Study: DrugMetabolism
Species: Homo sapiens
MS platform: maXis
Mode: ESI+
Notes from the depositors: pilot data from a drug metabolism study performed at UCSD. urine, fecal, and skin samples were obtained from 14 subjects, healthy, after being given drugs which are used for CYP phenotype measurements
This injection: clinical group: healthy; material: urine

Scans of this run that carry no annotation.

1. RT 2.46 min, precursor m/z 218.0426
Intense (above 30% of base peak) | 218.0430
Moderate (10-30%) | 167.1056 / 199.0933
Faint (below 10%) | 83.0510 / 107.0818 / 117.0626 / 121.0300 / 121.0969 / 123.0783 / 135.0779 / 136.0814 / 137.0686 / 138.0342 / 139.0666 / 139.1122 / 142.0897 / 143.0101 / 149.0930 / 155.0705 / 157.0873 / 163.0772 / 164.0708 / 174.0571 / 174.1323 / 175.0935 / 181.0827 / 183.1041 / 185.0679 / 185.1141 / 200.0992 / 201.0683 / 203.1279

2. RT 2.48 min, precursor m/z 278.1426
Intense (above 30% of base peak) | 137.0951 / 261.1157 / 278.1411
Moderate (10-30%) | 165.0881 / 183.0986 / 189.0538 / 201.1103 / 262.1197
Faint (below 10%) | 119.0825 / 120.0769 / 147.0816 / 166.0913 / 173.0588 / 190.0543 / 215.0701 / 231.1191 / 263.1101

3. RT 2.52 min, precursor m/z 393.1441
Intense (above 30% of base peak) | 181.0871 / 184.0411 / 207.0774 / 217.1280 / 393.1422
Moderate (10-30%) | 113.0345 / 140.0723 / 151.1142 / 157.0283 / 166.0326 / 181.1177 / 185.0470 / 186.0578 / 199.1149 / 201.1035 / 208.0782 / 219.0426 / 259.0821 / 343.1035 / 357.1212 / 391.1102 / 391.1586 / 391.1927
Faint (below 10%) | 93.0619 / 123.0527 / 141.0875 / 143.0681 / 169.1260 / 173.0579 / 183.1393 / 199.0930 / 217.0936 / 223.1327 / 284.1265 / 286.1387 / 348.1302

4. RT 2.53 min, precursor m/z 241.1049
Intense (above 30% of base peak) | 241.1050
Moderate (10-30%) | 130.0501 / 180.0444
Faint (below 10%) | 85.0269 / 111.0782 / 112.0837 / 120.9970 / 134.9535 / 135.0780 / 144.0916 / 145.0306 / 147.9370 / 151.0400 / 165.0899 / 166.1182 / 169.0893 / 175.1079 / 179.1049 / 180.1497 / 186.0594 / 189.0079 / 189.0874 / 190.9553 / 193.0982 / 193.1107 / 194.0736 / 203.0330 / 207.1402 / 208.0489 / 222.0586 / 223.0567 / 224.0893 / 225.0567 / 225.1606 / 230.0782

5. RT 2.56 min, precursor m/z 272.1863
Intense (above 30% of base peak) | 272.1864
Moderate (10-30%) | 85.0254 / 213.1127
Faint (below 10%) | 83.0804 / 86.0298 / 99.0780 / 111.0720 / 112.0801 / 129.0910 / 130.0460 / 134.1063 / 144.1001 / 147.0858 / 149.0946 / 175.0095 / 183.0242 / 193.0042 / 197.0410 / 204.0366 / 209.1139 / 214.1148 / 217.0579 / 217.0870 / 218.0818 / 225.0358 / 225.0725 / 269.0504

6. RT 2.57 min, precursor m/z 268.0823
Intense (above 30% of base peak) | 84.0413 / 121.0262 / 123.0787 / 129.0639 / 130.0479 / 147.0753 / 148.0600 / 157.0494 / 158.0514
Moderate (10-30%) | 95.0809 / 101.0666 / 139.0038 / 140.0020 / 151.0386 / 157.0164 / 170.0589 / 176.0616 / 185.0418 / 185.1285 / 186.0466 / 197.0821 / 203.0562 / 203.0906 / 204.0942 / 205.0552 / 209.1217 / 217.0362 / 221.0943 / 222.0730 / 225.0542 / 249.1054 / 250.1001 / 252.1139 / 268.0827
Faint (below 10%) | 180.0142 / 202.1080

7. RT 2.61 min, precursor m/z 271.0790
Intense (above 30% of base peak) | 271.0796
Moderate (10-30%) | 129.0637 / 147.0755
Faint (below 10%) | 86.0266 / 95.0832 / 98.0925 / 100.0743 / 101.0679 / 108.0513 / 108.0893 / 123.0783 / 124.0839 / 126.9628 / 127.9447 / 130.0474 / 130.0815 / 131.0510 / 140.1056 / 148.0741 / 157.1055 / 158.9646 / 161.0935 / 179.0694 / 184.0388 / 192.9965 / 199.0572 / 202.9632 / 207.1030 / 213.1137 / 215.1237 / 216.0908 / 224.1473 / 237.1121 / 239.0929 / 253.0934 / 269.1459

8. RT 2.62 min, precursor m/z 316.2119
Intense (above 30% of base peak) | 149.0584 / 316.2118
Moderate (10-30%) | 155.1050
Faint (below 10%) | 93.0736 / 111.0801 / 111.1129 / 113.0402 / 127.1077 / 128.1122 / 130.0460 / 133.0626 / 144.0959 / 155.0341 / 156.1076 / 157.0465 / 163.1127 / 175.0783 / 178.1328 / 191.1091 / 201.0421 / 210.9846 / 227.0212 / 229.0828 / 232.0565 / 239.0874 / 242.1504 / 248.0772 / 251.1475 / 254.1848 / 256.9506 / 257.1318 / 280.1466 / 283.1582 / 285.0217 / 301.1871 / 307.1109

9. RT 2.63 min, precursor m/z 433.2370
Intense (above 30% of base peak) | 433.2360
Moderate (10-30%) | 253.1429
Faint (below 10%) | 85.0241 / 97.0162 / 123.1170 / 130.0836 / 131.0894 / 138.0370 / 148.0961 / 151.1091 / 179.0673 / 194.1235 / 213.0724 / 221.0795 / 221.1127 / 227.0478 / 235.0699 / 237.1819 / 239.0920 / 240.0458 / 243.1529 / 252.1005 / 254.1449 / 255.1566 / 256.1982 / 257.0854 / 262.1748 / 285.1611 / 297.1840 / 298.1978 / 324.1084 / 341.1876 / 371.0087 / 381.1174 / 416.2097 / 431.1174

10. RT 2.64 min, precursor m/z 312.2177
Intense (above 30% of base peak) | 149.0568 / 312.2186
Moderate (10-30%) | 85.0241 / 226.1151 / 235.1336 / 253.1455 / 261.2797 / 270.1757 / 294.0826 / 310.1363
Faint (below 10%) | 81.0660 / 109.0965 / 110.1042 / 121.0627 / 122.0173 / 129.0430 / 151.1179 / 159.0313 / 161.0937 / 165.0850 / 180.0920 / 181.1309 / 183.1157 / 186.0970 / 192.1036 / 205.1237 / 208.1260 / 215.1410 / 226.0307 / 226.0662 / 236.0509 / 252.1629 / 264.1092 / 278.1744 / 298.1220 / 310.1995

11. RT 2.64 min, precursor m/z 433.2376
Intense (above 30% of base peak) | 433.2365
Moderate (10-30%) | 253.1445
Faint (below 10%) | 85.0279 / 122.0233 / 129.1032 / 130.0841 / 131.0906 / 148.0797 / 159.1045 / 167.1047 / 169.1274 / 171.1300 / 179.0670 / 203.1168 / 203.1452 / 207.1191 / 207.1418 / 208.0425 / 221.0803 / 222.1177 / 222.1577 / 237.1493 / 238.1878 / 239.1219 / 254.1493 / 255.1201 / 288.0685 / 293.9939 / 298.2032 / 298.9216 / 300.1705 / 310.0988 / 356.1187 / 364.1482 / 380.0456 / 429.2217

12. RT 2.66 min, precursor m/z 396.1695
Intense (above 30% of base peak) | 203.1103 / 220.1372 / 396.1689
Moderate (10-30%) | 183.1000 / 201.1156 / 379.1439
Faint (below 10%) | 125.0932 / 143.1056 / 159.0275 / 165.0932 / 166.0325 / 204.1134 / 205.1099 / 221.1420 / 223.0948

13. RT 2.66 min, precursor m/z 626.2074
Intense (above 30% of base peak) | 274.1440 / 450.1762 / 623.0341 / 626.2074
Moderate (10-30%) | 189.0535 / 275.1455 / 451.1808 / 624.0325
Faint (below 10%) | 452.1897 / 541.0092 / 622.0278

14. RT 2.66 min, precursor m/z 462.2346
Intense (above 30% of base peak) | 286.2023 / 462.2338
Moderate (10-30%) | 227.1289
Faint (below 10%) | 85.0224 / 217.1427 / 227.1600 / 253.1519 / 287.1277 / 287.2045 / 320.1314 / 403.1569 / 444.2234 / 445.2167 / 446.3215

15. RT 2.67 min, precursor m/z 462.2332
Intense (above 30% of base peak) | 462.2348
Moderate (10-30%) | 286.2015
Faint (below 10%) | 85.0244 / 86.0291 / 131.0825 / 135.0802 / 137.0595 / 159.1202 / 207.1011 / 227.1273 / 231.1092 / 233.0963 / 233.1546 / 243.0440 / 247.1125 / 249.1189 / 251.1054 / 261.0580 / 264.1112 / 265.0957 / 267.0966 / 267.1244 / 269.1377 / 283.1575 / 287.1270 / 287.2049 / 288.1322 / 288.2158 / 321.1311 / 403.1595 / 406.2218 / 433.1357 / 444.2322 / 445.2189 / 446.3268 / 448.2147

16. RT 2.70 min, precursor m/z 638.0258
Intense (above 30% of base peak) | 638.0275
Moderate (10-30%) | 232.0934 / 331.1626 / 543.3298 / 632.3577
Faint (below 10%) | 145.0616 / 213.1606 / 214.0824 / 285.1570 / 303.1665 / 313.1517 / 314.1519 / 333.1460 / 385.7291 / 416.2510 / 444.2475 / 486.3026 / 515.2753 / 571.8138 / 572.3109 / 575.1823 / 576.1863 / 590.3345 / 613.3718 / 613.8750 / 628.8195 / 629.3383 / 632.0275 / 632.6895 / 632.7354 / 633.0354 / 636.3514

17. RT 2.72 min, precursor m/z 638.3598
Intense (above 30% of base peak) | 638.3602
Moderate (10-30%) | 159.1110 / 170.0564 / 214.0802 / 217.0859 / 300.1656 / 304.1689 / 331.1621 / 384.1588 / 486.3048 / 515.2725 / 543.3308 / 569.8568 / 590.6827 / 632.0167
Faint (below 10%) | 145.0609 / 184.0459 / 187.1060 / 216.1336 / 245.0437 / 245.1151 / 285.0521 / 303.1654 / 312.1950 / 313.1532 / 338.1385 / 385.7199 / 421.1450 / 444.2480 / 516.2626 / 572.0098 / 575.1805 / 600.3158 / 629.3175

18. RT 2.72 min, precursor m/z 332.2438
Intense (above 30% of base peak) | 332.2444
Moderate (10-30%) | 149.0577 / 255.1571 / 330.2286
Faint (below 10%) | 85.0239 / 87.0268 / 109.0548 / 132.1022 / 135.1098 / 136.1146 / 141.1267 / 144.1045 / 144.9966 / 150.0630 / 153.1236 / 157.0462 / 161.0553 / 169.1207 / 170.0500 / 172.1016 / 183.0047 / 189.0435 / 197.0228 / 211.1297 / 223.1214 / 229.0473 / 253.1437 / 256.1630 / 261.1538 / 268.1395 / 273.1675 / 275.1978 / 297.0622 / 322.0732 / 330.2637 / 330.3575

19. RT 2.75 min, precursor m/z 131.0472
Intense (above 30% of base peak) | 131.0474
Moderate (10-30%) | 103.0502

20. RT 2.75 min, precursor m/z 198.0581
Intense (above 30% of base peak) | 198.0598
Moderate (10-30%) | 135.0829 / 180.0466
Faint (below 10%) | 97.0077 / 120.0884 / 121.0281 / 133.0670 / 141.0669 / 150.0886 / 158.0081 / 165.0895 / 166.0671 / 167.0754 / 171.8567 / 176.0645 / 179.1050 / 180.0207

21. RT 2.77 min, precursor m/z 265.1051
Intense (above 30% of base peak) | 265.1049
Faint (below 10%) | 104.9997 / 129.0829 / 130.0483 / 131.0470 / 133.0995 / 134.0303 / 134.1025 / 135.0822 / 136.0702 / 144.1021 / 151.0569 / 153.0186 / 156.9950 / 159.0792 / 159.1157 / 165.0538 / 173.0974 / 181.0746 / 189.0892 / 191.0809 / 191.1046 / 195.1420 / 205.1236 / 211.0544 / 211.1267 / 223.0938 / 229.1408 / 231.0201 / 231.0977 / 235.0630 / 237.1219 / 246.1167 / 247.1371 / 248.1233 / 249.2419

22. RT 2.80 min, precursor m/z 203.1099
Intense (above 30% of base peak) | 97.0981 / 125.0944 / 143.1043 / 203.1123
Moderate (10-30%) | 83.0820 / 115.0578 / 126.0978
Faint (below 10%) | 79.0499 / 97.0701 / 98.9447 / 107.0921 / 109.0620 / 117.0669 / 145.0999 / 156.0824 / 157.0683 / 159.1193 / 163.0701 / 200.9980

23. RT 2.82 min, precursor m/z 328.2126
Intense (above 30% of base peak) | 328.2126
Moderate (10-30%) | 125.0942
Faint (below 10%) | 79.0470 / 82.0702 / 97.0993 / 107.0836 / 109.0633 / 126.0989 / 141.1336 / 143.1515 / 144.0993 / 145.0489 / 147.0995 / 148.0649 / 149.0645 / 150.0941 / 163.0711 / 166.0466 / 167.1039 / 170.1247 / 183.1079 / 191.1066 / 197.1308 / 199.0918 / 206.0910 / 229.0865 / 248.1279 / 251.1067 / 251.1313 / 256.0537 / 269.1400 / 270.1463 / 284.1354 / 309.1632 / 311.1458 / 326.1645

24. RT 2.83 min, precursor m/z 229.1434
Intense (above 30% of base peak) | 229.1447
Moderate (10-30%) | 109.0594 / 119.0878 / 193.1252 / 203.0791 / 211.1316
Faint (below 10%) | 81.0660 / 97.0621 / 107.0504 / 113.0165 / 121.1036 / 122.1017 / 123.1103 / 133.1000 / 137.1294 / 141.0707 / 143.1088 / 147.1193 / 157.0637 / 165.1246 / 169.0846 / 171.0759 / 175.0631 / 175.1063 / 182.1207 / 183.9109 / 186.0755 / 188.0051 / 193.1627 / 201.0914 / 204.9590 / 207.0675 / 208.9946 / 217.0732

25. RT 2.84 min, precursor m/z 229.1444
Intense (above 30% of base peak) | 106.0464 / 147.1171 / 165.0885 / 190.9905 / 211.1315 / 229.1473
Moderate (10-30%) | 122.9744 / 123.0814 / 123.1138 / 126.0453 / 135.1308 / 141.0876 / 141.9586 / 154.9987 / 161.0510 / 182.1165 / 185.0534 / 188.0073 / 189.0652 / 193.1311 / 201.0732 / 201.1229 / 201.8666 / 212.1724 / 213.0475 / 213.8531

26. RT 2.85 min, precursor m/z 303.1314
Intense (above 30% of base peak) | 303.1320
Moderate (10-30%) | 157.0992 / 216.1137 / 255.1126
Faint (below 10%) | 123.0099 / 130.0491 / 133.0683 / 133.1020 / 135.1165 / 137.0991 / 149.1297 / 151.0732 / 164.0396 / 180.1020 / 193.1273 / 198.0942 / 202.1095 / 207.1372 / 210.1176 / 215.1162 / 221.1153 / 221.1416 / 229.1435 / 238.0994 / 244.0293 / 251.1234 / 256.1004 / 256.1145 / 257.1235 / 259.1314 / 260.1062 / 261.1190 / 267.0962 / 274.0076 / 287.1304 / 301.1708

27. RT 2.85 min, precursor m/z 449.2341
Intense (above 30% of base peak) | 276.1602 / 449.2318
Moderate (10-30%) | 277.1649
Faint (below 10%) | 204.1080 / 221.1544 / 227.1280 / 255.2154 / 434.1848

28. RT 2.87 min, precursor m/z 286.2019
Intense (above 30% of base peak) | 286.2019
Moderate (10-30%) | 85.0251 / 227.1280
Faint (below 10%) | 86.0288 / 97.0981 / 125.0938 / 144.1004 / 228.1271

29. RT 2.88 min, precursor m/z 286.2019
Intense (above 30% of base peak) | 286.2018
Moderate (10-30%) | 85.0251 / 227.1275
Faint (below 10%) | 86.0287 / 97.0990 / 125.0942 / 144.0998 / 228.1319

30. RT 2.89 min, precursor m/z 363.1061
Intense (above 30% of base peak) | 199.0192 / 363.1059
Moderate (10-30%) | 187.0739
Faint (below 10%) | 125.0919 / 141.0904 / 145.1019 / 146.0231 / 146.1021 / 148.0708 / 151.1459 / 160.1220 / 164.0822 / 169.1281 / 181.0126 / 183.0161 / 188.0789 / 191.0845 / 196.1201 / 199.1190 / 200.0276 / 204.1472 / 231.0252 / 233.0179 / 251.2083 / 265.0133 / 265.1453 / 267.1792 / 292.1599 / 304.0545 / 317.1503 / 327.0887 / 333.1530 / 338.1322 / 345.1010 / 361.1987 / 361.2402

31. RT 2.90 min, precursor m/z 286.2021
Intense (above 30% of base peak) | 286.2015
Moderate (10-30%) | 85.0253 / 227.1274
Faint (below 10%) | 86.0295 / 97.0998 / 107.0799 / 125.0945 / 144.1006 / 228.1310

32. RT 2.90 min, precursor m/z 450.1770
Intense (above 30% of base peak) | 274.1451 / 276.1594 / 450.1759
Moderate (10-30%) | 189.0535 / 275.1485
Faint (below 10%) | 190.0560 / 277.1652

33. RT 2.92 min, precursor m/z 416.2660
Intense (above 30% of base peak) | 416.2658
Moderate (10-30%) | 159.1169 / 205.1210
Faint (below 10%) | 107.9494 / 141.0156 / 144.1001 / 147.0806 / 149.1281 / 159.0287 / 163.0757 / 173.1345 / 187.1469 / 191.1333 / 201.1260 / 206.1250 / 207.1324 / 219.1351 / 222.1464 / 225.0442 / 225.1432 / 237.1601 / 239.1217 / 240.1283 / 244.0942 / 254.0936 / 261.1218 / 275.1276 / 284.1372 / 286.1317 / 293.1346 / 293.1730 / 321.1674 / 321.2158 / 325.2092 / 378.7205 / 414.2583

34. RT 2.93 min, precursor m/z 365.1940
Intense (above 30% of base peak) | 365.1961
Moderate (10-30%) | 123.0817 / 171.0834 / 219.0856 / 254.1573 / 269.1925 / 317.1890
Faint (below 10%) | 84.0784 / 121.0615 / 122.0682 / 130.0795 / 143.0947 / 147.1126 / 157.1230 / 159.1192 / 175.1131 / 180.1009 / 185.1305 / 206.1535 / 207.1517 / 220.0899 / 251.1848 / 253.1930 / 254.1983 / 269.1475 / 271.1808 / 285.1808 / 295.2024 / 302.1605 / 303.1615 / 311.2026 / 313.2078 / 318.1801 / 329.2114 / 331.2289 / 363.1805

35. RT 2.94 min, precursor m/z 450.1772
Intense (above 30% of base peak) | 274.1447 / 450.1772
Moderate (10-30%) | 189.0538 / 275.1476 / 278.1761
Faint (below 10%) | 190.0564

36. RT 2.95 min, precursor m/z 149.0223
Intense (above 30% of base peak) | 149.0214
Faint (below 10%) | 105.0356 / 122.0092 / 126.0394

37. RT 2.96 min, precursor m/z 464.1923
Intense (above 30% of base peak) | 203.0700 / 288.1598 / 464.1927
Moderate (10-30%) | 289.1632
Faint (below 10%) | 137.0583 / 204.0739

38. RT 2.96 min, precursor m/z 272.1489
Intense (above 30% of base peak) | 130.0479 / 148.0580 / 272.1493
Moderate (10-30%) | 84.0417 / 97.1003 / 125.0942
Faint (below 10%) | 75.0309 / 102.0532 / 129.0615 / 131.0503 / 133.0154 / 134.9955 / 147.0750 / 152.0853 / 159.1092 / 174.0756 / 184.0290 / 221.8837 / 253.1475 / 257.1640 / 259.1237 / 270.1617 / 270.1848

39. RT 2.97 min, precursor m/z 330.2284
Intense (above 30% of base peak) | 330.2286
Moderate (10-30%) | 127.1096
Faint (below 10%) | 83.0815 / 85.0243 / 109.0988 / 110.1039 / 128.1118 / 144.1008 / 145.0471 / 146.0478 / 149.0580 / 151.1114 / 182.0631 / 191.1059 / 253.1439 / 253.1951 / 269.1296 / 271.1549 / 271.2031 / 272.1519 / 328.2093 / 328.2447

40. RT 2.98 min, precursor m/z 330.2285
Intense (above 30% of base peak) | 330.2282
Moderate (10-30%) | 127.1100
Faint (below 10%) | 85.0251 / 109.0987 / 128.1135 / 144.1076 / 145.0480 / 149.0589 / 253.1410 / 271.1553 / 272.1570 / 299.1166 / 328.2091
